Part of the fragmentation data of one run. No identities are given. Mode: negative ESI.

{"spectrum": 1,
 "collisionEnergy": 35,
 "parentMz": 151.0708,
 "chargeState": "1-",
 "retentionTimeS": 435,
 "x": [44.9978, 54.9985, 57.0419, 75.0048, 86.0508, 88.0665, 105.9735, 106.0770, 143.1347, 151.0701],
 "rel_int": [6, 3, 3, 4, 32, 100, 3, 63, 4, 6]}

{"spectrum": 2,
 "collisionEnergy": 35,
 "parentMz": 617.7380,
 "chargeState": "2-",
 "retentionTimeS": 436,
 "x": [96.0088, 127.0509, 128.0349, 137.0716, 164.0712, 166.0617, 167.0458, 184.0722, 185.0562, 238.0826, 265.1297, 266.1329, 283.1400, 284.1432, 380.1559, 397.1826, 479.1918, 480.1948, 494.1992, 600.2178, 608.2344, 609.2253, 609.7246, 610.2252, 706.2355, 723.2599, 820.2762, 821.2790],
 "rel_int": [9, 22, 16, 16, 16, 8, 13, 16, 6, 8, 72, 12, 100, 16, 9, 27, 32, 14, 8, 7, 12, 76, 59, 10, 11, 7, 8, 7]}

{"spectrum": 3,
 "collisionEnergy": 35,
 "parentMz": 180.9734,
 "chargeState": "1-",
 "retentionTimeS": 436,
 "x": [44.9977, 49.0035, 68.9953, 90.9041, 92.9195, 92.9933, 104.9954, 112.9851, 136.9828],
 "rel_int": [100, 24, 14, 4, 15, 42, 3, 5, 20]}

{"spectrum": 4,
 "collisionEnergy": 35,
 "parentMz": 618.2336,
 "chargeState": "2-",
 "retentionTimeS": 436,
 "x": [96.0088, 127.0510, 128.0349, 137.0717, 164.0713, 166.0618, 167.0458, 184.0723, 185.0563, 238.0827, 265.1298, 266.1331, 283.1401, 284.1436, 380.1562, 397.1830, 479.1923, 480.1949, 494.1993, 600.2181, 608.2346, 608.7305, 609.2242, 609.7242, 618.2302, 706.2348, 723.2606, 820.2768],
 "rel_int": [4, 9, 7, 6, 7, 4, 7, 9, 3, 4, 33, 3, 50, 4, 6, 11, 18, 3, 3, 5, 6, 11, 41, 10, 100, 4, 5, 7]}

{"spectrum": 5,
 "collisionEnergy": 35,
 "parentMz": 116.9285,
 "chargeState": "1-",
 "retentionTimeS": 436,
 "x": [73.0291, 99.9252, 116.9279],
 "rel_int": [5, 100, 58]}

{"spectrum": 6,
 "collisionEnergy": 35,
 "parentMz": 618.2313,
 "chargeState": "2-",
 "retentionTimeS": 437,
 "x": [96.0088, 127.0509, 128.0349, 137.0717, 149.6036, 149.6130, 149.6231, 149.6329, 164.0712, 167.0457, 184.0722, 238.0830, 265.1297, 266.1331, 283.1400, 284.1433, 380.1558, 381.1578, 397.1830, 398.1860, 479.1924, 480.1953, 600.7205, 609.2361, 609.7252, 610.2255, 724.2599, 821.2800],
 "rel_int": [9, 23, 18, 14, 8, 15, 20, 13, 14, 17, 13, 7, 72, 17, 100, 25, 14, 9, 12, 9, 25, 22, 12, 9, 91, 50, 9, 18]}

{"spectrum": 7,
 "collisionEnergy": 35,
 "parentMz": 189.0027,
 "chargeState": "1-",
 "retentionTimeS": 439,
 "x": [59.0134, 81.9527, 81.9611, 82.9605, 107.0497, 189.0021],
 "rel_int": [5, 24, 3, 4, 100, 4]}

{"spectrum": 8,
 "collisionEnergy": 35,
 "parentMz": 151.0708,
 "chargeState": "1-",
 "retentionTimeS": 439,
 "x": [44.9978, 46.0593, 86.0508, 88.0665, 106.0769, 109.0244, 151.0703],
 "rel_int": [4, 3, 39, 100, 72, 4, 8]}

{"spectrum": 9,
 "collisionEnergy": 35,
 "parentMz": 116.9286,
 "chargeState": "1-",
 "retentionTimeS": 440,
 "x": [73.0290, 99.9252, 116.9279],
 "rel_int": [8, 100, 59]}

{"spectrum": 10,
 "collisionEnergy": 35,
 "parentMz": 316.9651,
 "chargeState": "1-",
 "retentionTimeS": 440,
 "x": [79.9569, 80.9647, 83.0498, 107.0496, 128.9950, 169.0074, 187.0062, 209.0122],
 "rel_int": [28, 6, 5, 100, 3, 5, 75, 5]}

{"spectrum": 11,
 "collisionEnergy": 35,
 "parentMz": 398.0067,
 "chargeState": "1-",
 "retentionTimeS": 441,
 "x": [79.9569, 80.9647, 107.0497, 108.0530, 187.0062, 188.0094, 189.0019],
 "rel_int": [17, 5, 41, 25, 100, 78, 13]}

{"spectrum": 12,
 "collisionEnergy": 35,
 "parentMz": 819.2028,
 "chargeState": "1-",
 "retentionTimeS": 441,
 "x": [79.9569, 107.0497, 187.0062, 189.0019, 397.0016, 398.9998],
 "rel_int": [4, 15, 100, 4, 5, 4]}

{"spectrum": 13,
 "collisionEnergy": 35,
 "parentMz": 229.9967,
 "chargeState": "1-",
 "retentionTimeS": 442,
 "x": [114.0217, 115.0295, 141.0087, 147.0192, 161.0149, 161.9886, 162.0228, 178.0176, 178.9912, 209.9892, 229.9957],
 "rel_int": [11, 18, 12, 13, 100, 17, 17, 5, 6, 5, 29]}

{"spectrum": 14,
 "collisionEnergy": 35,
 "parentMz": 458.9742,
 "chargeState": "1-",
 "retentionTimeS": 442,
 "x": [79.9569, 107.0497, 187.0061, 188.0093, 242.9636, 270.9582, 271.0641, 299.0591, 379.0155],
 "rel_int": [9, 24, 100, 4, 3, 3, 6, 16, 5]}

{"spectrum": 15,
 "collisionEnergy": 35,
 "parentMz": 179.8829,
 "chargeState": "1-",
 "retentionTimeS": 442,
 "x": [62.9322, 99.9252, 115.9201, 179.8820],
 "rel_int": [4, 100, 14, 9]}

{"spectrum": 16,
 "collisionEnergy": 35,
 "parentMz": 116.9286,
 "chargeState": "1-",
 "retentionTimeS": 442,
 "x": [73.0290, 99.9252, 116.9279],
 "rel_int": [6, 100, 55]}

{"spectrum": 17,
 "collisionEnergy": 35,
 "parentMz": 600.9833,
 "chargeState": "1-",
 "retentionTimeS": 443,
 "x": [87.8940, 107.0496, 107.0536, 130.9468, 187.0062, 249.7410, 333.0103, 361.1109, 412.9652, 425.7861, 429.9281, 441.0679, 463.9344, 521.0237, 565.4926],
 "rel_int": [3, 21, 6, 4, 100, 4, 46, 26, 4, 4, 4, 16, 4, 6, 4]}

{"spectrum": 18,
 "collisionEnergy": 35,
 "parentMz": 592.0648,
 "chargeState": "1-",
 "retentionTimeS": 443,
 "x": [79.9569, 107.0497, 187.0061, 229.9955, 439.9914],
 "rel_int": [4, 13, 100, 51, 8]}

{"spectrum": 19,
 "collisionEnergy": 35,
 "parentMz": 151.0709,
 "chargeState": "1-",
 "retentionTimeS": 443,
 "x": [46.0702, 64.9164, 86.0509, 88.0665, 106.0770, 151.0702],
 "rel_int": [4, 3, 38, 100, 70, 9]}

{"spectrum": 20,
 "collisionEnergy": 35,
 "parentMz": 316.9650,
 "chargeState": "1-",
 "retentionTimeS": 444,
 "x": [79.9569, 80.9647, 107.0497, 112.9851, 116.9957, 128.9952, 144.9901, 149.0015, 164.9963, 169.0076, 187.0063, 192.9912, 209.0127, 237.0071],
 "rel_int": [31, 8, 100, 8, 4, 7, 4, 5, 6, 8, 84, 5, 4, 5]}

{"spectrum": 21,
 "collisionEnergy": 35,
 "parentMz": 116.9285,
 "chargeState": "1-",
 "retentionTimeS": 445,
 "x": [73.0291, 99.9253, 116.9279],
 "rel_int": [6, 100, 55]}

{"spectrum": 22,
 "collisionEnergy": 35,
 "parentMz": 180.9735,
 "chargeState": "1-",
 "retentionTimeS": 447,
 "x": [44.9977, 49.0035, 66.9986, 68.9953, 90.9040, 92.9194, 92.9933, 112.9850, 136.9829],
 "rel_int": [100, 27, 4, 12, 4, 15, 46, 6, 17]}

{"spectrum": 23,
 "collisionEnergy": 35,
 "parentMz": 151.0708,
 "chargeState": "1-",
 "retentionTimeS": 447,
 "x": [44.9978, 86.0508, 88.0665, 90.9983, 106.0770, 107.0500, 140.8141, 151.0698],
 "rel_int": [7, 36, 100, 5, 70, 5, 4, 10]}

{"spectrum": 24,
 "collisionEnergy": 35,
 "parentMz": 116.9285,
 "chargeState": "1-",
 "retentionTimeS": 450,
 "x": [73.0290, 99.9252, 116.9279],
 "rel_int": [6, 100, 58]}

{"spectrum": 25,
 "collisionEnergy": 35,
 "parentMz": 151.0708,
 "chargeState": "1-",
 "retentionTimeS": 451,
 "x": [67.9934, 86.0509, 88.0665, 96.0213, 106.0770, 111.0044, 151.0698],
 "rel_int": [3, 36, 100, 4, 68, 5, 9]}

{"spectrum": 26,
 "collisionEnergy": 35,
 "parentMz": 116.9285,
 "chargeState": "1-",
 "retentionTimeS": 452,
 "x": [73.0290, 99.9252, 116.9279],
 "rel_int": [7, 100, 60]}

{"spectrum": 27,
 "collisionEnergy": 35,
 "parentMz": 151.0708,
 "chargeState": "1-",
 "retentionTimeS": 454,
 "x": [63.0058, 73.0987, 86.0508, 88.0665, 102.9995, 106.0770, 108.9542, 145.1792, 151.0700],
 "rel_int": [4, 5, 42, 100, 6, 77, 4, 4, 12]}

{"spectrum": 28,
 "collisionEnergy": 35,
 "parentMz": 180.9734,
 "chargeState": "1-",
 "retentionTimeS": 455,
 "x": [44.9977, 49.0035, 66.9985, 68.9953, 90.9040, 92.9195, 92.9933, 94.9935, 112.9850, 136.9830],
 "rel_int": [100, 27, 4, 17, 4, 13, 46, 4, 5, 19]}

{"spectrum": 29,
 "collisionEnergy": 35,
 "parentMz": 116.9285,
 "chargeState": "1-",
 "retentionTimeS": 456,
 "x": [73.0291, 99.9252, 116.9279],
 "rel_int": [5, 100, 60]}

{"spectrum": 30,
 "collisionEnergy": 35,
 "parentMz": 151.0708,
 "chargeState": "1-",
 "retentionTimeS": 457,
 "x": [44.9979, 50.9877, 54.9986, 60.9671, 74.9084, 75.0049, 82.9934, 86.0509, 88.0665, 106.0770, 151.0704],
 "rel_int": [5, 4, 5, 4, 4, 5, 4, 41, 100, 70, 7]}

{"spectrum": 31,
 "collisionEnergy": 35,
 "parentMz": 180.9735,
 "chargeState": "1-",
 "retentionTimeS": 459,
 "x": [44.9977, 49.0035, 66.9986, 68.9953, 92.9194, 92.9933, 112.9850, 132.9902, 136.9829],
 "rel_int": [100, 26, 3, 17, 13, 33, 5, 3, 17]}

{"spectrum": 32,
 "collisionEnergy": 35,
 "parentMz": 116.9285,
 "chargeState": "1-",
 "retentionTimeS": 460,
 "x": [73.0290, 99.9252, 116.9279],
 "rel_int": [5, 100, 60]}

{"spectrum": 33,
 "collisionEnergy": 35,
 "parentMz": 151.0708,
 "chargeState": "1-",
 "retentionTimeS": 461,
 "x": [54.9986, 75.0048, 86.0509, 88.0665, 90.9986, 91.0301, 102.9994, 106.0770, 107.0494, 130.9945, 151.0700],
 "rel_int": [4, 7, 31, 100, 3, 3, 6, 77, 4, 5, 8]}

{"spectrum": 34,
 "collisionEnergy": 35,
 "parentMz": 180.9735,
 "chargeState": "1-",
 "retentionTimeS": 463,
 "x": [44.9977, 49.0035, 66.9986, 68.9953, 92.9194, 92.9932, 104.9954, 112.9849, 132.9899, 136.9829],
 "rel_int": [100, 27, 4, 22, 15, 45, 4, 7, 6, 18]}

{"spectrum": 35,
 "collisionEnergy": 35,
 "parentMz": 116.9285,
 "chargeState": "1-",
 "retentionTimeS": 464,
 "x": [73.0291, 99.9252, 116.9279],
 "rel_int": [5, 100, 62]}

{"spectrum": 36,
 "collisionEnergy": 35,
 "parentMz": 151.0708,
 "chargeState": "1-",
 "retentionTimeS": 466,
 "x": [44.9978, 54.9984, 73.0140, 75.0048, 82.9936, 86.0508, 88.0665, 89.0122, 92.9856, 106.0770, 107.0495, 111.0047, 130.9944, 151.0702],
 "rel_int": [4, 4, 4, 4, 4, 36, 100, 3, 4, 66, 4, 6, 6, 10]}

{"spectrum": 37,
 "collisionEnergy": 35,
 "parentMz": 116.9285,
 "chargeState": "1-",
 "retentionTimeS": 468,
 "x": [73.0290, 99.9252, 116.9279],
 "rel_int": [5, 100, 59]}

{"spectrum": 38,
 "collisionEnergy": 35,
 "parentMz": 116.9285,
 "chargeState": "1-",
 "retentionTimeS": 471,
 "x": [73.0290, 99.9252, 116.9279],
 "rel_int": [5, 100, 53]}

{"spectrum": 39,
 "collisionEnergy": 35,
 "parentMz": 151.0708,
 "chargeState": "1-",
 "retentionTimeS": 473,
 "x": [53.8951, 60.0075, 68.0756, 69.0629, 86.0509, 88.0665, 102.9996, 106.0770, 107.0496, 151.0702],
 "rel_int": [3, 3, 3, 3, 33, 100, 4, 60, 4, 6]}

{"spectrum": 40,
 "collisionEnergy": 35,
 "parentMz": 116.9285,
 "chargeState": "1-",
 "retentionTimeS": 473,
 "x": [73.0290, 99.9252, 116.9279],
 "rel_int": [6, 100, 61]}

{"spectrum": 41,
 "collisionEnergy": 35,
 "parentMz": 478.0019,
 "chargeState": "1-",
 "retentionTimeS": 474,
 "x": [79.9569, 112.9366, 143.9008],
 "rel_int": [6, 100, 7]}

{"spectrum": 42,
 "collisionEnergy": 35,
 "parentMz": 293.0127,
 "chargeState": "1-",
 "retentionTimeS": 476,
 "x": [68.9955, 89.0238, 91.0185, 92.9954, 94.9946, 112.9852, 116.9952, 121.0289, 135.0083, 140.9955, 142.9921, 153.0188, 169.0655, 176.9975, 213.0553],
 "rel_int": [4, 4, 11, 18, 35, 10, 3, 7, 15, 3, 4, 3, 34, 6, 100]}

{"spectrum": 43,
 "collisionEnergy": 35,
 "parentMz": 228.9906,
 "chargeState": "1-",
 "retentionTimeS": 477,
 "x": [57.0341, 59.0134, 68.9953, 92.9952, 112.9849, 140.9950, 142.9919, 180.9887],
 "rel_int": [3, 3, 19, 100, 8, 4, 19, 3]}

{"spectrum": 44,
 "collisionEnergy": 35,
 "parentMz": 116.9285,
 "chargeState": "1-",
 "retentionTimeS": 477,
 "x": [73.0290, 99.9252, 116.9279],
 "rel_int": [4, 100, 57]}

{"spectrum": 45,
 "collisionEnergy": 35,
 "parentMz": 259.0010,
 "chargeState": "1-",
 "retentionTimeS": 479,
 "x": [57.0342, 58.9586, 59.0135, 62.9884, 68.9954, 71.0498, 79.9569, 87.0083, 92.9953, 95.0134, 102.9482, 104.9954, 111.0048, 116.9951, 123.0080, 132.9898, 137.0237, 142.9920, 145.0075, 146.9380, 154.9918, 170.9867, 174.9979, 189.8713, 195.0042, 197.1541, 213.1490, 227.8014],
 "rel_int": [4, 5, 5, 3, 4, 4, 76, 3, 5, 7, 20, 5, 3, 5, 26, 5, 15, 4, 4, 5, 100, 3, 43, 3, 4, 4, 4, 3]}

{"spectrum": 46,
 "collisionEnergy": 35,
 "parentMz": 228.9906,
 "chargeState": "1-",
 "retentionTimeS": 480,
 "x": [57.9752, 68.9953, 92.9952, 112.9850, 142.9918],
 "rel_int": [3, 9, 100, 6, 12]}

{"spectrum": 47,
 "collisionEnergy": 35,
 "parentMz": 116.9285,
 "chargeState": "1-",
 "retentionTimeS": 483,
 "x": [73.0291, 99.9253, 116.9279],
 "rel_int": [5, 100, 57]}

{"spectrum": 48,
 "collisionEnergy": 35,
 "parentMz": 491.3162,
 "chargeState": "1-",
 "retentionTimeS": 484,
 "x": [79.9568, 80.9647, 106.9802, 124.0067, 223.2058, 392.2102, 406.2261, 407.2303, 432.2419],
 "rel_int": [27, 8, 16, 13, 6, 15, 100, 4, 24]}

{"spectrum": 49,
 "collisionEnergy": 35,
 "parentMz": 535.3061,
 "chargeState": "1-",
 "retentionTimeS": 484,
 "x": [124.0066, 126.9828, 301.1048, 315.1194, 392.2098, 406.2259, 408.2770, 432.2406],
 "rel_int": [8, 6, 15, 7, 100, 44, 5, 9]}

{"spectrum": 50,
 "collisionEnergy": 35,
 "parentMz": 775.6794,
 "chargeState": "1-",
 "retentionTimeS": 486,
 "x": [126.9044],
 "rel_int": [100]}

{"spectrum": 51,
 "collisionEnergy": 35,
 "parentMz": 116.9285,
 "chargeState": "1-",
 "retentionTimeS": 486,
 "x": [73.0290, 99.9252, 116.9279],
 "rel_int": [5, 100, 60]}

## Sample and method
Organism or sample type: Homo sapiens
Mass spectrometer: Thermo Orbitrap Fusion Lumos Tribrid
Method: reversed-phase negative
Material: bone marrow serum
Treatment: CD19 CAR T cell therapy
Time: day 28 after CAR T infusion
Clinical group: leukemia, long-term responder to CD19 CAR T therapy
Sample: outcome: Long-term responders
Data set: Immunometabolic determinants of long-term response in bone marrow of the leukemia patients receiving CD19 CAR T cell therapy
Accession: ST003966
